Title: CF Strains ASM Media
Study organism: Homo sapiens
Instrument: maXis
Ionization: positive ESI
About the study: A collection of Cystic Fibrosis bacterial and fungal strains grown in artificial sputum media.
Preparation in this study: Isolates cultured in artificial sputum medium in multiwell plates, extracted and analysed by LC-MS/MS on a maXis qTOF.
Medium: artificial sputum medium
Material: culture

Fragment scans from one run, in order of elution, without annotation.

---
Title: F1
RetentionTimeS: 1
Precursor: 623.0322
ions:
  269.9387: 156
  331.9539: 162
  351.9586: 106
  393.9700: 182
  411.9795: 84
  413.9755: 167
  415.9701: 130
  416.9528: 83
  455.9864: 172
  475.9940: 140
  477.9908: 289
  478.9904: 107
  540.0052: 999
  540.0748: 101
  541.0128: 117
  558.0189: 457
  559.0161: 125
  623.0320: 988

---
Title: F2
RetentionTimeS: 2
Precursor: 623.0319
ions:
  208.9621: 70
  248.9798: 84
  331.9529: 124
  351.9516: 100
  393.9757: 257
  395.9612: 76
  413.9749: 105
  415.9685: 224
  455.9930: 146
  457.9850: 106
  475.9914: 304
  477.9893: 301
  479.9762: 79
  540.0052: 898
  541.0078: 227
  558.0123: 489
  559.0190: 124
  623.0332: 999

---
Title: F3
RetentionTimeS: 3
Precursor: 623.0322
ions:
  248.9761: 93
  267.9337: 83
  289.9414: 83
  309.9519: 94
  331.9565: 149
  333.9429: 80
  334.9518: 82
  391.9710: 96
  393.9706: 258
  395.9663: 91
  415.9711: 166
  455.9868: 266
  475.9978: 213
  477.9883: 522
  540.0067: 999
  541.0079: 83
  558.0126: 409
  623.0314: 665

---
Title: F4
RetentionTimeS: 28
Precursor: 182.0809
ions:
  77.0357: 216
  89.0358: 46
  89.0490: 42
  91.0526: 999
  92.0542: 106
  92.0758: 42
  94.0402: 97
  95.0476: 249
  107.0477: 454
  109.0627: 50
  117.0659: 43
  118.0635: 96
  119.0478: 235
  120.0527: 60
  123.0426: 67
  134.0585: 117
  136.0756: 98

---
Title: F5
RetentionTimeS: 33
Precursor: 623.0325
ions:
  125.9898: 143
  287.9494: 107
  290.9286: 126
  331.9496: 120
  333.9514: 113
  352.9497: 105
  393.9722: 299
  396.9457: 93
  413.9801: 174
  415.9728: 225
  455.9866: 338
  457.9810: 155
  475.9936: 200
  477.9908: 477
  540.0058: 999
  541.0063: 142
  558.0170: 278
  623.0339: 917

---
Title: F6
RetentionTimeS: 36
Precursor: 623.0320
ions:
  288.9357: 88
  289.9420: 61
  311.0045: 71
  331.9548: 123
  393.9713: 202
  413.9757: 56
  415.9697: 91
  455.9880: 125
  457.9843: 76
  475.9911: 198
  477.9919: 259
  494.0005: 57
  537.9947: 63
  540.0049: 999
  541.0143: 97
  541.0535: 113
  558.0146: 259
  623.0306: 931

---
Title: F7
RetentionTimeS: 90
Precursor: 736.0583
ions:
  115.0362: 179
  369.8395: 117
  400.8003: 85
  427.7187: 66
  474.9814: 68
  590.9766: 115
  594.7568: 79
  602.0315: 70
  608.8646: 66
  622.0167: 94
  622.7507: 117
  626.8699: 83
  632.1917: 75
  644.0079: 999
  645.0049: 66
  645.0174: 83
  645.0361: 222
  646.0242: 85

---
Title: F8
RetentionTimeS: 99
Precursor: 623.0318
ions:
  167.9996: 118
  206.9704: 72
  289.9431: 110
  291.9381: 66
  331.9554: 76
  393.9706: 147
  395.9580: 91
  413.9756: 182
  415.9713: 126
  455.9863: 219
  457.9830: 87
  475.9937: 143
  477.9909: 339
  478.9821: 88
  540.0064: 787
  541.0057: 153
  558.0159: 314
  623.0349: 999

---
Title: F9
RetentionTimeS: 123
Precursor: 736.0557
ions:
  115.0362: 117
  159.0042: 113
  361.8701: 105
  427.0242: 77
  458.7633: 86
  478.9017: 65
  534.8459: 104
  538.9130: 69
  553.8515: 96
  580.8385: 77
  604.7953: 69
  644.0100: 999
  644.8701: 90
  645.0199: 190
  646.0317: 63
  698.5854: 90
  713.9637: 65
  734.2258: 94

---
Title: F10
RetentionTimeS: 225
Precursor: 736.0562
ions:
  115.0375: 85
  149.0140: 101
  178.0625: 106
  273.1221: 99
  321.1301: 101
  341.1867: 84
  364.8898: 97
  521.7780: 97
  545.9218: 97
  552.8409: 104
  585.3549: 92
  612.7501: 121
  640.9208: 92
  644.0104: 999
  645.0130: 271
  646.0098: 101
  648.0638: 90
  653.9066: 126

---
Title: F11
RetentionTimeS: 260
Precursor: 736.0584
ions:
  115.0337: 237
  120.9777: 117
  152.0163: 130
  216.0973: 214
  228.1004: 111
  233.1630: 111
  246.9975: 99
  249.1014: 99
  261.7707: 111
  386.1364: 111
  448.9890: 109
  490.2834: 97
  536.6910: 124
  626.8500: 109
  644.0110: 999
  644.9004: 115
  645.0106: 290
  714.3940: 128

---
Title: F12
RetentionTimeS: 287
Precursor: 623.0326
ions:
  125.9886: 100
  269.9352: 96
  329.9555: 101
  331.9514: 78
  351.9700: 98
  393.9669: 211
  413.9763: 222
  414.9626: 99
  455.9847: 194
  457.9758: 99
  475.9928: 383
  477.9890: 287
  478.9769: 112
  494.0047: 88
  540.0043: 829
  541.0111: 129
  558.0192: 454
  623.0320: 999

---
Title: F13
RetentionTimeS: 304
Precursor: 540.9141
ions:
  152.9998: 263
  200.9566: 130
  202.9526: 129
  210.0661: 322
  352.9470: 602
  353.9539: 153
  354.9455: 714
  355.9482: 119
  356.9456: 69
  379.0319: 999
  380.0368: 226
  381.0297: 926
  382.0351: 200
  444.9277: 69
  447.9367: 65
  458.9547: 65
  538.9161: 191
  540.9122: 432

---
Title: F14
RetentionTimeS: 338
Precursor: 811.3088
ions:
  130.9988: 66
  175.0200: 86
  186.0852: 88
  216.8695: 66
  275.9583: 65
  279.2439: 73
  313.7390: 77
  318.0033: 87
  378.7658: 66
  409.1561: 143
  425.1379: 999
  426.1421: 267
  427.1394: 79
  460.7711: 75
  682.1852: 79
  683.7073: 66
  707.9321: 77
  714.9681: 73

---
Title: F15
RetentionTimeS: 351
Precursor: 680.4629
ions:
  104.1057: 205
  115.0352: 194
  190.0792: 251
  195.1942: 186
  227.9173: 247
  325.2401: 205
  338.0220: 190
  453.1984: 190
  454.9097: 239
  481.0270: 243
  488.3399: 182
  509.8866: 182
  531.2569: 182
  541.0148: 209
  551.1974: 197
  579.0864: 205
  588.9585: 197
  680.4662: 999

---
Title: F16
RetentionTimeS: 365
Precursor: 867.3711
ions:
  438.1947: 58
  453.1679: 999
  454.1710: 236
  455.1714: 125
  456.1901: 52

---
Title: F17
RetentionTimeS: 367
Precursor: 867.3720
ions:
  45.0275: 46
  437.1901: 115
  438.1891: 49
  453.1675: 999
  454.1706: 288
  455.1685: 99
  533.0272: 44

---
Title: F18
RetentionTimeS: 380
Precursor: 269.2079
ions:
  107.0860: 123
  120.0435: 105
  130.0646: 103
  134.0859: 105
  158.0779: 97
  159.0671: 999
  160.0745: 174
  162.0591: 107
  162.0971: 129
  167.9499: 94
  168.0710: 114
  172.0744: 638
  173.0816: 101
  177.0401: 133
  184.0744: 176
  186.0889: 101
  198.0875: 99
  214.1203: 107

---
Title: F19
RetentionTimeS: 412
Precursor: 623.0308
ions:
  254.9224: 100
  285.9492: 94
  331.9508: 123
  333.9446: 88
  351.9627: 126
  353.9525: 83
  393.9731: 216
  411.9867: 83
  413.9735: 82
  415.9712: 127
  455.9835: 279
  475.9942: 170
  477.9878: 500
  478.9926: 91
  540.0051: 999
  541.0096: 132
  558.0154: 389
  623.0307: 453

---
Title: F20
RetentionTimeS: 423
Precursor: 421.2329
ions:
  120.9645: 136
  141.0853: 98
  146.9798: 386
  147.9773: 96
  148.9874: 110
  191.0311: 126
  198.0652: 120
  203.0495: 130
  216.1936: 128
  221.0545: 621
  222.0539: 98
  263.1618: 108
  299.1693: 138
  321.1402: 999
  321.1924: 112
  401.2260: 94
  411.9844: 96
  421.2278: 601

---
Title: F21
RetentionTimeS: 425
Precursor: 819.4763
ions:
  183.1732: 43
  184.0737: 348
  185.0780: 51
  186.1013: 62
  195.0913: 61
  321.1422: 118
  335.9927: 47
  390.9675: 71
  400.2590: 54
  414.7002: 45
  415.1983: 47
  421.2310: 999
  422.2348: 96
  423.2653: 55
  622.0362: 59
  643.9966: 58
  726.0821: 46
  815.9835: 48

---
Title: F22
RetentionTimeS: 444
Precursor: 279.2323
ions:
  93.0319: 63
  94.0355: 42
  95.0891: 67
  121.0254: 383
  123.0461: 53
  145.0466: 54
  148.8564: 62
  149.0224: 999
  150.0293: 110
  154.0870: 77
  176.0681: 47
  247.0631: 45

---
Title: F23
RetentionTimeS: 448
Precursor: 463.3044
ions:
  82.9460: 178
  111.0407: 230
  163.0731: 92
  164.9238: 88
  199.1019: 187
  211.0569: 99
  215.0961: 88
  242.2932: 101
  281.1071: 114
  297.2058: 119
  312.9435: 81
  337.1647: 136
  350.3055: 132
  351.9482: 92
  379.2029: 72
  428.2614: 105
  448.3741: 92
  463.3025: 999

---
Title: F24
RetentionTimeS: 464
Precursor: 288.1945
ions:
  144.0811: 122
  146.0602: 227
  146.9852: 127
  147.0700: 240
  147.1130: 133
  148.0645: 142
  153.0008: 142
  159.0694: 116
  160.0764: 118
  175.0625: 654
  186.0538: 544
  188.0684: 289
  200.1129: 125
  202.0891: 251
  206.1304: 129
  261.3272: 129
  286.1804: 125
  288.1930: 999

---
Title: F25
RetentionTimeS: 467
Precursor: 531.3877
ions:
  111.1224: 103
  125.1453: 129
  138.0580: 122
  141.0711: 122
  149.0965: 119
  154.1189: 135
  164.9280: 234
  166.0924: 152
  199.1520: 110
  259.1813: 126
  270.8959: 110
  291.2318: 135
  343.2607: 117
  412.2505: 106
  489.2973: 110
  529.2924: 110
  529.3610: 113
  531.3851: 999

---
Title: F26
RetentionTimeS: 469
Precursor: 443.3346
ions:
  102.0891: 59
  112.1095: 63
  130.0674: 75
  161.0963: 73
  167.1470: 57
  196.8639: 72
  210.0759: 62
  220.1544: 87
  224.2796: 77
  224.9437: 69
  263.2326: 79
  284.2829: 63
  333.2979: 63
  340.3179: 95
  341.3115: 67
  399.2395: 62
  427.1757: 73
  443.3355: 999

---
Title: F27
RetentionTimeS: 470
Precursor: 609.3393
ions:
  123.0768: 119
  148.0376: 89
  184.0701: 152
  216.0591: 91
  305.1539: 99
  311.2892: 114
  337.2435: 89
  343.2165: 116
  379.9655: 104
  381.1444: 82
  426.2599: 87
  467.3702: 112
  468.3860: 89
  470.8870: 118
  509.5583: 102
  565.1118: 83
  578.1102: 80
  609.3395: 999

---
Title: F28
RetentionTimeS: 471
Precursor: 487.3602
ions:
  147.0525: 89
  202.1114: 72
  215.0697: 134
  283.9638: 78
  310.7880: 89
  338.1715: 101
  340.9922: 82
  392.3286: 84
  404.2418: 89
  425.2757: 91
  460.6980: 101
  471.3105: 80
  471.4568: 68
  479.6803: 95
  485.2824: 72
  485.3393: 78
  485.4882: 76
  487.3604: 999

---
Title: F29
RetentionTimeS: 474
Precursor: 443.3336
ions:
  98.0584: 120
  123.1122: 180
  135.1192: 96
  146.9706: 124
  164.9289: 116
  184.0271: 88
  195.1858: 105
  205.0499: 103
  207.0731: 98
  240.1073: 94
  283.2207: 103
  283.2621: 278
  298.3309: 116
  319.2912: 118
  337.7221: 141
  340.3272: 173
  340.7060: 96
  443.3330: 999

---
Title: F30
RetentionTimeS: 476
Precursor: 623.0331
ions:
  184.1109: 111
  199.1355: 103
  289.9498: 153
  311.9459: 155
  329.9575: 130
  373.9624: 136
  393.9722: 147
  413.9755: 127
  457.9821: 110
  476.0001: 130
  477.9871: 532
  478.9986: 147
  540.0097: 770
  541.0109: 183
  558.0182: 412
  559.0127: 163
  619.4614: 138
  623.0319: 999
